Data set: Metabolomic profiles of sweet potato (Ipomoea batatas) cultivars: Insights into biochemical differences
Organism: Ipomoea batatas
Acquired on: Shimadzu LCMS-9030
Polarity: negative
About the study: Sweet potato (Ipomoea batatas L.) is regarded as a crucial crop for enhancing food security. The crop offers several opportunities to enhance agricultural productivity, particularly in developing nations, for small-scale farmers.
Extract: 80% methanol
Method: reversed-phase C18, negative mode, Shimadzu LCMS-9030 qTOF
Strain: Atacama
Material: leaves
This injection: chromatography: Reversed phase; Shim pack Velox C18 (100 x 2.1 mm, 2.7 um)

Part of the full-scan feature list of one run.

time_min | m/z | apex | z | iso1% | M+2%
5.15 | 523.2918 | 2.5e3 | - | - | -
5.17 | 521.2771 | 2.2e3 | - | - | -
5.17 | 253.1034 | 2.1e3 | - | - | -
5.17 | 603.2827 | 1.8e3 | - | - | -
5.19 | 558.1212 | 1.4e3 | - | - | -
5.20 | 285.1212 | 1.4e3 | - | - | -
5.22 | 697.3673 | 1.7e3 | 1 | 48 | -
5.24 | 524.2960 | 9.9e2 | - | - | -
5.24 | 403.1770 | 2.1e3 | - | - | -
5.24 | 447.1352 | 2.1e3 | 1 | 28 | -
5.24 | 593.1318 | 2.5e3 | - | - | -
5.25 | 903.4466 | 2.4e3 | 1 | 49 | -
5.27 | 561.2731 | 1.6e3 | - | - | -
5.27 | 298.8074 | 1.1e3 | - | - | -
5.29 | 132.8676 | 9.7e2 | - | - | -
5.29 | 566.2830 | 1.5e3 | - | - | -
5.30 | 529.3030 | 1.2e3 | - | - | -
5.30 | 563.2645 | 1.1e3 | - | - | -
5.30 | 653.4430 | 2.9e3 | - | - | -
5.30 | 567.2779 | 1.8e3 | 1 | 31 | -
5.30 | 549.1044 | 2.1e3 | - | - | -
5.31 | 576.3120 | 1.6e3 | - | - | -
5.31 | 655.4418 | 1.3e3 | - | - | -
5.31 | 654.4463 | 1.2e3 | - | - | -
5.34 | 225.0629 | 9.8e2 | - | - | -
5.36 | 427.2738 | 1.2e3 | - | - | -
5.36 | 286.2390 | 1.9e3 | - | - | -
5.42 | 879.6122 | 1.0e3 | - | - | -
5.43 | 309.2073 | 2.9e3 | 1 | 27 | -
5.47 | 451.2346 | 1.9e3 | - | - | -
5.47 | 479.2657 | 1.1e3 | - | - | -
5.48 | 448.2430 | 3.0e3 | - | - | -
5.49 | 517.1174 | 2.3e3 | - | - | -
5.50 | 112.9853 | 2.0e3 | - | - | -
5.51 | 350.2473 | 9.6e2 | - | - | -
5.52 | 461.2318 | 1.9e3 | - | - | -
5.52 | 269.1316 | 1.8e3 | - | - | -
5.54 | 561.2930 | 1.4e3 | - | - | -
5.55 | 551.2637 | 1.0e3 | - | - | -
5.55 | 353.1795 | 1.1e3 | - | - | -
5.57 | 235.9261 | 1.5e3 | - | - | -
5.60 | 172.8306 | 1.6e3 | - | - | -
5.62 | 693.3350 | 1.5e3 | - | - | -
5.64 | 483.2397 | 9.6e2 | - | - | -
5.66 | 170.8331 | 1.9e3 | - | - | -
5.66 | 221.9469 | 1.5e3 | - | - | -
5.68 | 717.2931 | 1.5e3 | 1 | 70 | -
5.68 | 630.2308 | 1.1e3 | - | - | -
5.69 | 629.2271 | 2.5e3 | - | - | -
5.69 | 350.2468 | 1.3e3 | - | - | -
5.69 | 549.2384 | 1.3e3 | - | - | -
5.70 | 233.1548 | 2.2e3 | - | - | -
5.74 | 277.1449 | 1.7e3 | - | - | -
5.79 | 431.2447 | 2.2e3 | - | - | -
5.81 | 433.2598 | 1.3e3 | - | - | -
5.83 | 463.2477 | 1.6e3 | - | - | -
5.88 | 531.2818 | 1.2e3 | - | - | -
5.90 | 707.3510 | 2.8e3 | - | - | -
5.91 | 697.3222 | 1.1e3 | - | - | -
5.92 | 708.3546 | 1.1e3 | - | - | -
5.92 | 355.1954 | 1.1e3 | - | - | -
5.96 | 695.3511 | 2.1e3 | - | - | -
5.97 | 563.2542 | 3.6e3 | 1 | 35 | -
5.99 | 674.2200 | 1.1e3 | - | - | -
5.99 | 383.2235 | 1.1e3 | - | - | -
6.00 | 673.2165 | 1.7e3 | - | - | -
6.00 | 591.2590 | 1.5e3 | - | - | -
6.00 | 742.1518 | 1.0e3 | - | - | -
6.00 | 577.2571 | 1.3e3 | - | - | -
6.01 | 551.2543 | 2.3e3 | 1 | 32 | -
6.01 | 741.1480 | 1.7e3 | - | - | -
6.01 | 418.0776 | 1.2e3 | - | - | -
6.03 | 266.1511 | 2.0e3 | - | - | -
6.03 | 294.2159 | 1.5e3 | - | - | -
6.05 | 719.3511 | 2.9e3 | - | - | -
6.05 | 709.3224 | 1.1e3 | - | - | -
6.06 | 529.2571 | 2.9e3 | - | - | -
6.06 | 495.2879 | 1.0e3 | - | - | -
6.06 | 883.4204 | 2.7e3 | 1 | 54 | -
6.07 | 497.2521 | 2.8e3 | - | - | -
6.07 | 501.2292 | 2.1e3 | - | - | -
6.08 | 494.2851 | 3.9e3 | - | - | -
6.08 | 530.2602 | 1.1e3 | - | - | -
6.08 | 531.2571 | 1.7e3 | - | - | -
6.08 | 500.2509 | 9.7e2 | - | - | -
6.09 | 720.3546 | 1.2e3 | - | - | -
6.10 | 250.1450 | 3.7e3 | 1 | 18 | -
6.10 | 499.2477 | 3.2e3 | - | - | -
6.10 | 501.2284 | 1.6e3 | - | - | -
6.11 | 465.2755 | 2.2e3 | - | - | -
6.11 | 355.1956 | 1.0e3 | - | - | -
6.14 | 311.2019 | 1.0e3 | - | - | -
6.15 | 539.2539 | 1.7e3 | 1 | 48 | -
6.16 | 315.2545 | 1.1e3 | - | - | -
6.18 | 545.2975 | 2.0e3 | 1 | 32 | -
6.18 | 535.2684 | 1.4e3 | - | - | -
6.18 | 527.2542 | 3.1e3 | 1 | 33 | -
6.18 | 722.2295 | 1.9e3 | - | - | -
6.19 | 863.3035 | 9.8e2 | - | - | -
6.19 | 722.5300 | 9.7e2 | - | - | -
